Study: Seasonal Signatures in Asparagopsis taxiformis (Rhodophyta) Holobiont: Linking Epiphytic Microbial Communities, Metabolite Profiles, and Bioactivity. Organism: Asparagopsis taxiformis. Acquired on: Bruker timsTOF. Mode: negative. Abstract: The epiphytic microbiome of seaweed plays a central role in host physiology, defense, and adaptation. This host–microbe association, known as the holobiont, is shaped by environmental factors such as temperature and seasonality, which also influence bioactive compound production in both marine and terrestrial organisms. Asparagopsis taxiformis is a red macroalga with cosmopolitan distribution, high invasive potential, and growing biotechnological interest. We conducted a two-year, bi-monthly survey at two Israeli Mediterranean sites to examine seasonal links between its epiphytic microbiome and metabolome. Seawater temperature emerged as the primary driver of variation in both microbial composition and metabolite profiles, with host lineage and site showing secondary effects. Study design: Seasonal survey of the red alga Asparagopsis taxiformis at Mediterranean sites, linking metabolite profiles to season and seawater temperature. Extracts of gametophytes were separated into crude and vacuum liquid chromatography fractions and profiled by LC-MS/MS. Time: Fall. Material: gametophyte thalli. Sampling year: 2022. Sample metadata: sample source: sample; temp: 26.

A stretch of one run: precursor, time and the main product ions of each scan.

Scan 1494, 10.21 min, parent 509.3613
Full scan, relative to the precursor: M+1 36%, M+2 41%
peaks <- data.frame(x = c(126.9063, 164.0330, 363.1825),
  intensity = c(100, 42, 43))

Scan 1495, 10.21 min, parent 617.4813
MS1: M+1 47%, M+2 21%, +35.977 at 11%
peaks <- data.frame(x = c(126.9061, 363.1878, 365.1814, 365.1949, 531.3732, 532.2816, 532.3763, 533.3643, 601.4485, 602.4561, 603.4535, 617.4816),
  intensity = c(14, 95, 15, 17, 100, 15, 28, 19, 71, 47, 21, 51))

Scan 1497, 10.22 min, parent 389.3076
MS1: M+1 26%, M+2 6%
peaks <- data.frame(x = c(329.2906),
  intensity = c(100))

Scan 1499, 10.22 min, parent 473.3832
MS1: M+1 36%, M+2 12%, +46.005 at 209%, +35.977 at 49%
peaks <- data.frame(x = c(219.0885, 387.2774, 388.2835, 457.3532, 473.3853),
  intensity = c(30, 12, 12, 19, 100))

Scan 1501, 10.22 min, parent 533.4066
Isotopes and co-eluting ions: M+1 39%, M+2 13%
peaks <- data.frame(x = c(126.9041, 387.2805, 424.3654, 473.3860, 474.3874, 475.3840),
  intensity = c(7, 2, 3, 100, 34, 11))

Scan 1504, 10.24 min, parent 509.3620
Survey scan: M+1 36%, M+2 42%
peaks <- data.frame(x = c(126.9055),
  intensity = c(100))

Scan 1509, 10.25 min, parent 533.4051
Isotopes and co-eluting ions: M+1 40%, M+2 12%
peaks <- data.frame(x = c(126.9053, 428.8781, 429.1079, 473.3860, 474.1273, 474.3877, 475.3831),
  intensity = c(12, 3, 3, 100, 3, 32, 8))

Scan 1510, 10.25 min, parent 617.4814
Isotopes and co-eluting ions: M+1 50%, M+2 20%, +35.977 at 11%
peaks <- data.frame(x = c(161.1011, 363.1858, 364.1844, 531.3768, 532.3765, 533.3774, 601.4534, 602.4518, 603.4531, 617.4844),
  intensity = c(14, 100, 36, 87, 44, 16, 69, 35, 14, 68))

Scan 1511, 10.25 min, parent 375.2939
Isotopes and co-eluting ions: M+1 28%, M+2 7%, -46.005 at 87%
peaks <- data.frame(x = c(255.2309),
  intensity = c(100))

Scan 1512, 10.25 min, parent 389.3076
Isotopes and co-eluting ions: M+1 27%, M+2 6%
peaks <- data.frame(x = c(329.2855),
  intensity = c(100))

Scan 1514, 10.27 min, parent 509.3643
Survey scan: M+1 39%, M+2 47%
peaks <- data.frame(x = c(126.9060, 363.1792),
  intensity = c(92, 100))

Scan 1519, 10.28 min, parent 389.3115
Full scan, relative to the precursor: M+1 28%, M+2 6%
peaks <- data.frame(x = c(329.2877),
  intensity = c(100))

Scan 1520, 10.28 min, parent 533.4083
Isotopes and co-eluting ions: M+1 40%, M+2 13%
peaks <- data.frame(x = c(126.9051, 473.3857, 474.3874, 475.3817),
  intensity = c(8, 100, 32, 6))

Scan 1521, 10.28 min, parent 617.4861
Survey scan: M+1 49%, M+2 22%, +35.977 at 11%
peaks <- data.frame(x = c(126.9075, 284.2706, 363.1870, 364.1868, 365.1848, 531.3692, 532.3732, 533.3737, 601.4536, 602.4584, 617.4797),
  intensity = c(27, 19, 100, 26, 20, 54, 55, 23, 89, 72, 28))

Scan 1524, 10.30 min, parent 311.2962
peaks <- data.frame(x = c(311.1666, 311.2973),
  intensity = c(19, 100))

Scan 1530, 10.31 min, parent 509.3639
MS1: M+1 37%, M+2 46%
peaks <- data.frame(x = c(509.2637),
  intensity = c(100))

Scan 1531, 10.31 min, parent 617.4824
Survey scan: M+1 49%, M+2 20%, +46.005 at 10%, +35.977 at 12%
peaks <- data.frame(x = c(105.8616, 285.2673, 363.1859, 364.1922, 469.2260, 531.3715, 532.3754, 533.3765, 601.4545, 602.4590, 603.4435, 603.4609, 617.4787),
  intensity = c(17, 13, 100, 31, 11, 55, 32, 19, 51, 28, 14, 11, 28))

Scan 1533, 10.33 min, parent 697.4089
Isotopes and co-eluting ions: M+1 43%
peaks <- data.frame(x = c(126.9046, 236.0549, 621.3994, 697.4076),
  intensity = c(45, 52, 26, 100))

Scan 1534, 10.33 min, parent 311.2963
peaks <- data.frame(x = c(126.9051, 311.2987),
  intensity = c(55, 100))

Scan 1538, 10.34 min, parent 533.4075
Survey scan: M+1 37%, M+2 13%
peaks <- data.frame(x = c(126.9046, 325.2547, 407.2311, 473.3852, 474.3872, 475.3822),
  intensity = c(3, 2, 2, 100, 40, 7))

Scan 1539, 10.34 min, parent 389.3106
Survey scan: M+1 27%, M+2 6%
peaks <- data.frame(x = c(329.2902),
  intensity = c(100))

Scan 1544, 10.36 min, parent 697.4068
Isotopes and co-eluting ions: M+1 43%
peaks <- data.frame(x = c(126.9054, 367.3558, 697.4109),
  intensity = c(80, 70, 100))

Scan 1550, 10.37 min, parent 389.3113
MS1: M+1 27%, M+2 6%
peaks <- data.frame(x = c(329.2914),
  intensity = c(100))

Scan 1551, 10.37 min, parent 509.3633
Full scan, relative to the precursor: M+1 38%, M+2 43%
peaks <- data.frame(x = c(363.1862),
  intensity = c(100))

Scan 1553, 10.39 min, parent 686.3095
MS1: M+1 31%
peaks <- data.frame(x = c(126.9060, 312.2784, 312.2920, 641.5729, 642.5759),
  intensity = c(17, 10, 13, 100, 31))

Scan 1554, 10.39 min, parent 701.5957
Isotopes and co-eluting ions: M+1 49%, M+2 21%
peaks <- data.frame(x = c(126.9056, 236.0581, 312.2914, 368.0602, 369.0528, 476.2753, 496.2901, 516.2885, 517.2786, 641.5717, 641.6144, 642.5765, 643.5772),
  intensity = c(9, 4, 26, 4, 7, 10, 4, 6, 5, 100, 9, 33, 18))

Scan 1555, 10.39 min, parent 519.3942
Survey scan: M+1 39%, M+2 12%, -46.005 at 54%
peaks <- data.frame(x = c(473.3848, 474.3167, 474.3861, 475.3881),
  intensity = c(100, 7, 31, 8))

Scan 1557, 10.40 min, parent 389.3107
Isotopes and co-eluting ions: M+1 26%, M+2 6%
peaks <- data.frame(x = c(330.2940),
  intensity = c(100))

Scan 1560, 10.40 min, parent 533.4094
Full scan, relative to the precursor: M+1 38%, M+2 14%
peaks <- data.frame(x = c(126.9051, 473.3854, 474.3857, 475.3867, 476.4831),
  intensity = c(5, 100, 49, 7, 2))

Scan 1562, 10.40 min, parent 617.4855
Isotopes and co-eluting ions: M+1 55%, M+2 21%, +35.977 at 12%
peaks <- data.frame(x = c(126.9050, 363.1867, 364.1875, 531.3760, 532.3771, 533.3698, 601.4519, 602.4540, 603.4568, 617.4800),
  intensity = c(10, 100, 15, 70, 32, 11, 68, 29, 19, 23))

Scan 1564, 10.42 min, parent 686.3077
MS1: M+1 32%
peaks <- data.frame(x = c(126.9041, 280.9798, 313.2946, 641.5724, 642.5730),
  intensity = c(34, 15, 21, 100, 43))

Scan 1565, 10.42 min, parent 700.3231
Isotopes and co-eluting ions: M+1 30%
peaks <- data.frame(x = c(126.9057, 159.8353, 174.8412, 264.9946, 283.0676, 305.0073, 312.2916, 313.2995, 367.0570, 426.2783, 436.2589, 476.2793, 540.2723, 641.5729, 642.5773),
  intensity = c(5, 5, 4, 4, 5, 6, 31, 9, 6, 5, 4, 6, 5, 100, 42))

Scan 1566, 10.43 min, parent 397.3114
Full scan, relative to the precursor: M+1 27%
peaks <- data.frame(x = c(397.3100),
  intensity = c(100))

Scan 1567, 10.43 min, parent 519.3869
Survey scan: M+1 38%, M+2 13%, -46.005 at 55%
peaks <- data.frame(x = c(126.9045, 219.0871, 345.1632, 459.3329, 473.3857, 474.3855, 475.3618, 475.3892),
  intensity = c(4, 12, 6, 6, 100, 42, 5, 6))

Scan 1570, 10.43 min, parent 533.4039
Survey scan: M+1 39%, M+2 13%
peaks <- data.frame(x = c(126.9050, 473.3849, 474.3868, 474.4237, 475.3900, 533.3993),
  intensity = c(3, 100, 40, 2, 11, 2))

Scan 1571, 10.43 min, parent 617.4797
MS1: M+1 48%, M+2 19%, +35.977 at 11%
peaks <- data.frame(x = c(126.9059, 363.1848, 364.1836, 365.1831, 531.3747, 532.3778, 533.3757, 601.4539, 602.4534, 617.4849),
  intensity = c(9, 100, 18, 12, 49, 20, 9, 82, 31, 33))

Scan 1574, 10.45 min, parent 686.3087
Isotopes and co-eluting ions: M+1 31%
peaks <- data.frame(x = c(126.9020, 214.8311, 311.0653, 312.2901, 313.2905, 641.5714, 641.6113, 642.5633, 642.5714),
  intensity = c(20, 13, 18, 23, 16, 100, 21, 17, 17))

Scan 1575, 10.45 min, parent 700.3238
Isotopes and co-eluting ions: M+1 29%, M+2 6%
peaks <- data.frame(x = c(126.9051, 285.0718, 312.2914, 313.2925, 367.0544, 476.2764, 477.2828, 496.2861, 516.2982, 541.4284, 641.5717, 642.5749, 698.4083),
  intensity = c(6, 4, 49, 9, 8, 5, 4, 4, 5, 5, 100, 29, 4))

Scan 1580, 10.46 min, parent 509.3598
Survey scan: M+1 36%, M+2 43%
peaks <- data.frame(x = c(126.9045, 363.1877, 433.2545),
  intensity = c(82, 100, 56))

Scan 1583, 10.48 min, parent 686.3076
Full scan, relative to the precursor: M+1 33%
peaks <- data.frame(x = c(126.9055, 516.2927, 641.5737, 642.5722),
  intensity = c(53, 14, 100, 28))

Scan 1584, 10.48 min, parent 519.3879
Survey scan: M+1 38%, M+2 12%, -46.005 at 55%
peaks <- data.frame(x = c(219.0882, 473.3861, 474.3907, 475.3862),
  intensity = c(7, 100, 19, 8))

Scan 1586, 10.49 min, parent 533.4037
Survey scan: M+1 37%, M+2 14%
peaks <- data.frame(x = c(126.9052, 219.0873, 473.3853, 474.3882, 475.3849, 533.4005),
  intensity = c(6, 3, 100, 47, 12, 2))

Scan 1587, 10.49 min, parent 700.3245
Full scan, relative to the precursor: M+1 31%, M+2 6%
peaks <- data.frame(x = c(159.8344, 227.2062, 312.2895, 313.2941, 367.0560, 369.0488, 456.2713, 476.2806, 477.2757, 496.2867, 641.5740, 642.5777, 642.6128, 655.5812),
  intensity = c(5, 4, 39, 15, 8, 12, 5, 5, 6, 5, 100, 23, 5, 5))

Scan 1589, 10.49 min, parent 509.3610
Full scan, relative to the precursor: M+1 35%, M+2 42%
peaks <- data.frame(x = c(433.2660),
  intensity = c(100))

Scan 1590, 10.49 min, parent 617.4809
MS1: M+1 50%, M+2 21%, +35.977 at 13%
peaks <- data.frame(x = c(126.9058, 363.1864, 364.1866, 365.1865, 531.3730, 532.3781, 533.3788, 601.4528, 602.4500, 617.4786),
  intensity = c(12, 100, 16, 11, 60, 38, 10, 73, 36, 22))

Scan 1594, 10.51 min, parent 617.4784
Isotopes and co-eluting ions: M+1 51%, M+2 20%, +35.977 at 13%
peaks <- data.frame(x = c(141.0190, 363.1850, 364.1883, 531.3718, 532.3737, 601.4503, 602.4555, 603.4532, 617.4824),
  intensity = c(11, 89, 11, 61, 44, 100, 23, 22, 25))

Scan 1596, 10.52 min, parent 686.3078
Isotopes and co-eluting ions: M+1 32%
peaks <- data.frame(x = c(126.9039, 155.1066, 313.2995, 516.2931, 641.5707, 642.5786),
  intensity = c(36, 11, 11, 10, 100, 16))

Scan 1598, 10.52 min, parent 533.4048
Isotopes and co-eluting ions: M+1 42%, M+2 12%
peaks <- data.frame(x = c(126.9036, 293.1776, 385.0950, 473.3076, 473.3844, 474.3867, 475.3835, 505.5729, 533.4020),
  intensity = c(3, 1, 2, 2, 100, 38, 8, 2, 3))

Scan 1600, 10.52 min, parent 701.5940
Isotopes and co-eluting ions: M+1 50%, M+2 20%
peaks <- data.frame(x = c(126.9054, 159.8368, 283.0656, 285.0670, 312.2915, 313.2951, 367.0504, 369.0540, 456.2724, 476.2778, 496.2816, 516.2892, 523.4926, 541.4179, 641.5730, 642.5746, 643.5704, 699.4269),
  intensity = c(7, 4, 6, 4, 23, 7, 5, 5, 4, 4, 6, 6, 4, 4, 100, 37, 18, 4))

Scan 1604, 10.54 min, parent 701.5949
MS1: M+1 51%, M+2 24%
peaks <- data.frame(x = c(126.9048, 159.8344, 283.0717, 284.0760, 305.9981, 312.2907, 313.2955, 367.0567, 369.0533, 405.0385, 496.2799, 641.5747, 642.5737, 643.1772, 643.5737, 699.4224),
  intensity = c(8, 4, 5, 4, 6, 24, 8, 4, 4, 4, 5, 100, 54, 4, 16, 4))

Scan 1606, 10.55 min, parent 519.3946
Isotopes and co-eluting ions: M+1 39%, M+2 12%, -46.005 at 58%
peaks <- data.frame(x = c(473.3853, 474.3890, 475.3891),
  intensity = c(100, 24, 8))

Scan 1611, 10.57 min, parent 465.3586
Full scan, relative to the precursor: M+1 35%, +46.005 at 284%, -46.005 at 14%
peaks <- data.frame(x = c(126.9038, 389.2542, 405.2899, 407.2691),
  intensity = c(15, 26, 15, 100))

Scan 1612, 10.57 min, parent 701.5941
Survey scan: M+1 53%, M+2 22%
peaks <- data.frame(x = c(126.9061, 285.0609, 285.0698, 312.2920, 313.2930, 367.0551, 369.0556, 456.2753, 476.2737, 516.2955, 517.2895, 641.5734, 642.5789, 643.5729),
  intensity = c(6, 6, 7, 18, 5, 6, 8, 4, 4, 4, 4, 100, 55, 15))

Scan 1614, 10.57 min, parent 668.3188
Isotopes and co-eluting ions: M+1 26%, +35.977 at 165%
peaks <- data.frame(x = c(126.9053, 478.2420, 533.3438, 534.3708, 611.3201),
  intensity = c(100, 45, 46, 53, 36))

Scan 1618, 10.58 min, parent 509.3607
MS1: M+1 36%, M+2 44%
peaks <- data.frame(x = c(126.9036),
  intensity = c(100))

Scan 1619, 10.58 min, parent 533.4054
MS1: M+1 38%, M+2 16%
peaks <- data.frame(x = c(126.9050, 473.3854, 474.3866, 475.3843),
  intensity = c(5, 100, 40, 8))

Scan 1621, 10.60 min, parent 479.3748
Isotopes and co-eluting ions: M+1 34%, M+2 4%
peaks <- data.frame(x = c(419.3538),
  intensity = c(100))

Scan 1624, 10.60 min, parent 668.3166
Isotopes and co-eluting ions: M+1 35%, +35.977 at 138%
peaks <- data.frame(x = c(126.9048, 533.3465, 620.4904),
  intensity = c(100, 48, 45))

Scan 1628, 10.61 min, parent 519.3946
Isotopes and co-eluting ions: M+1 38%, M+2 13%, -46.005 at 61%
peaks <- data.frame(x = c(219.0856, 473.3861, 474.3881, 475.3851),
  intensity = c(7, 100, 33, 6))

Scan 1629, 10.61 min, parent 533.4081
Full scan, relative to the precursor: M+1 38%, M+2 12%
peaks <- data.frame(x = c(126.9039, 287.2807, 473.3860, 474.3903, 475.3851),
  intensity = c(5, 1, 100, 29, 6))

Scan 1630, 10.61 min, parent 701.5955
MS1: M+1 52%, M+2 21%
peaks <- data.frame(x = c(113.0604, 172.9075, 283.0688, 283.2661, 312.2899, 313.2919, 367.0565, 369.0519, 548.8022, 621.3665, 641.4999, 641.5723, 642.3910, 642.5786, 643.5776),
  intensity = c(4, 5, 8, 4, 18, 6, 5, 4, 3, 3, 4, 100, 5, 58, 16))

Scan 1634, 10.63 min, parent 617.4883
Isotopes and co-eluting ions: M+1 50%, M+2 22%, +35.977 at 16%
peaks <- data.frame(x = c(277.0861, 363.1828, 364.1886, 366.1778, 531.3707, 532.3796, 533.3767, 601.4513, 602.4539, 617.4874),
  intensity = c(8, 57, 20, 8, 49, 25, 14, 100, 32, 28))

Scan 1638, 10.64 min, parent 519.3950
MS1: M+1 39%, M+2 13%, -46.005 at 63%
peaks <- data.frame(x = c(473.3846, 474.3877, 475.3843),
  intensity = c(100, 40, 12))

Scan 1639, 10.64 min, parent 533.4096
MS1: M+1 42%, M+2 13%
peaks <- data.frame(x = c(126.9057, 219.0883, 473.3859, 473.7268, 474.3885, 475.3844),
  intensity = c(4, 2, 100, 1, 39, 10))

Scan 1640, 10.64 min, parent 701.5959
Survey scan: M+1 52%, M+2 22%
peaks <- data.frame(x = c(126.9047, 283.0711, 312.2941, 313.2921, 367.0546, 369.0581, 496.2773, 541.4269, 641.5725, 642.5762, 643.5808, 644.5725),
  intensity = c(6, 6, 7, 4, 6, 5, 3, 5, 100, 62, 15, 5))

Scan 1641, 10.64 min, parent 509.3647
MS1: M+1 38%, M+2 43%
peaks <- data.frame(x = c(363.1860),
  intensity = c(100))

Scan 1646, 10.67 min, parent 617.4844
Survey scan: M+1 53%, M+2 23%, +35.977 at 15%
peaks <- data.frame(x = c(126.9043, 141.0195, 144.9923, 363.1849, 364.1856, 467.2374, 531.3726, 532.3759, 570.5137, 601.4523, 602.4551, 603.4557, 617.4811),
  intensity = c(6, 6, 9, 100, 25, 7, 50, 36, 10, 89, 23, 13, 22))

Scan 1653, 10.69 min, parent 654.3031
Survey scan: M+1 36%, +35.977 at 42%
peaks <- data.frame(x = c(112.9858, 118.9926, 126.9052, 162.9846, 255.2340),
  intensity = c(100, 9, 13, 9, 7))

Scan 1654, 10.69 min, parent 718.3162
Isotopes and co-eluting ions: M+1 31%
peaks <- data.frame(x = c(126.9058, 282.2816, 312.2909, 313.2922, 578.2771),
  intensity = c(45, 20, 100, 37, 18))

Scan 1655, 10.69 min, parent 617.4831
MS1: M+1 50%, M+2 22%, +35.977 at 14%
peaks <- data.frame(x = c(265.0738, 363.1851, 364.1912, 365.1818, 531.3753, 532.3771, 533.3704, 570.5093, 601.4527, 602.4523, 603.4584, 617.4814),
  intensity = c(9, 74, 13, 10, 100, 22, 15, 8, 56, 42, 12, 41))

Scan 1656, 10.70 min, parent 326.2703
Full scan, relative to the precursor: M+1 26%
peaks <- data.frame(x = c(227.1995),
  intensity = c(100))

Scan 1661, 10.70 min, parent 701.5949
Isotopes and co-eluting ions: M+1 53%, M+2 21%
peaks <- data.frame(x = c(126.9056, 312.2919, 313.2901, 367.0560, 369.0540, 477.2828, 641.5726, 642.4806, 642.5742, 643.5706),
  intensity = c(7, 14, 5, 5, 5, 3, 100, 3, 47, 13))

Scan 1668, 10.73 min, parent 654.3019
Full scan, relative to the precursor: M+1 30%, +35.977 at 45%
peaks <- data.frame(x = c(112.9853, 114.9899, 118.9934, 126.9046, 162.9824, 195.0261, 312.2919, 313.2950),
  intensity = c(100, 7, 21, 19, 41, 13, 33, 7))

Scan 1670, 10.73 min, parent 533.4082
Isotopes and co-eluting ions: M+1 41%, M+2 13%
peaks <- data.frame(x = c(126.9040, 219.0901, 387.2764, 473.3854, 473.8852, 474.1356, 474.3887, 475.3900),
  intensity = c(5, 2, 1, 100, 1, 1, 33, 7))
